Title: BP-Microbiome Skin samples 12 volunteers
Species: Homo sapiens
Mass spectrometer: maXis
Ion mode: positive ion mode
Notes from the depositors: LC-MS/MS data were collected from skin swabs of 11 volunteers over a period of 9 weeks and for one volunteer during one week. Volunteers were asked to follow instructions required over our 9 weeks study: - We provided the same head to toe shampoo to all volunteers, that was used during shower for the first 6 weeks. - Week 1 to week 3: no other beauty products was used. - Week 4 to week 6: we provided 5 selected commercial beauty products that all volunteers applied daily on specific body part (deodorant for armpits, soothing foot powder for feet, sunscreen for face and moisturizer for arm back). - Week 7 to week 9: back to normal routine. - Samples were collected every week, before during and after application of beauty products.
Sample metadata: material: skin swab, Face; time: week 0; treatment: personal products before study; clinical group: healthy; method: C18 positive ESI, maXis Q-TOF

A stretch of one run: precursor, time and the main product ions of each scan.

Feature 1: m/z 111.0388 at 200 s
99.011 ... 0.821
88.024 ... 1.000
87.005 ... 0.993
78.000 ... 0.620

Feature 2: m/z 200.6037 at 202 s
195.121 ... 0.161
183.149 ... 1.000
167.113 ... 0.161
156.912 ... 0.247
156.138 ... 0.680
155.880 ... 0.203
155.057 ... 0.203
137.099 ... 0.182
131.974 ... 0.241
128.949 ... 0.155

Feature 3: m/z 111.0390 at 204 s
99.015 ... 0.913
96.010 ... 0.739
87.003 ... 1.000
80.024 ... 0.753

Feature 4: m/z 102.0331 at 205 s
97.026 ... 1.000
88.024 ... 1.000
84.969 ... 0.684

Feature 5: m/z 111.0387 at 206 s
111.038 ... 0.271
106.004 ... 0.335
105.012 ... 0.257
100.007 ... 0.266
99.014 ... 0.849
97.028 ... 0.601
96.014 ... 0.335
91.025 ... 0.280
88.024 ... 1.000
87.006 ... 0.784

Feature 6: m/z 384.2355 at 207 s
384.233 ... 1.000
350.236 ... 0.234
329.135 ... 0.201
307.145 ... 0.223
247.088 ... 0.216
158.080 ... 0.212
149.937 ... 0.197
135.119 ... 0.223
123.116 ... 0.227
93.070 ... 0.193

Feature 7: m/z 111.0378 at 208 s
108.019 ... 0.433
100.036 ... 0.475
99.011 ... 1.000
97.028 ... 0.837
91.024 ... 0.369
88.025 ... 0.440
87.003 ... 0.879
82.025 ... 0.567
81.041 ... 0.383
74.973 ... 0.404

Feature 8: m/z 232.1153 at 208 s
191.138 ... 0.308
172.117 ... 0.267
172.098 ... 1.000
171.104 ... 0.475
141.092 ... 0.333
131.971 ... 0.267
121.143 ... 0.408
113.962 ... 0.425
97.989 ... 0.558
96.084 ... 0.475

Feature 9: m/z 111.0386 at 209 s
108.021 ... 0.370
106.012 ... 0.237
100.034 ... 0.275
99.011 ... 0.313
97.027 ... 0.749
95.030 ... 0.251
90.948 ... 0.313
88.022 ... 1.000
87.002 ... 0.640
79.016 ... 0.318

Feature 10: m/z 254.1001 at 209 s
254.097 ... 1.000
232.029 ... 0.344
218.112 ... 0.286
212.929 ... 0.344
195.135 ... 0.281
186.111 ... 0.344
177.903 ... 0.291
174.102 ... 0.640
172.097 ... 0.974
150.027 ... 0.317

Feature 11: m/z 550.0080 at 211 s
538.775 ... 0.522
526.989 ... 0.566
515.486 ... 0.646
479.680 ... 0.708
343.738 ... 0.513
304.849 ... 0.496
157.086 ... 0.513
140.071 ... 0.496
115.957 ... 1.000
93.879 ... 0.549

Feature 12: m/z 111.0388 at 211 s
102.918 ... 0.043
100.130 ... 0.072
99.011 ... 1.000
96.008 ... 0.457
88.022 ... 0.507
87.005 ... 0.398
85.067 ... 0.493
79.017 ... 0.507
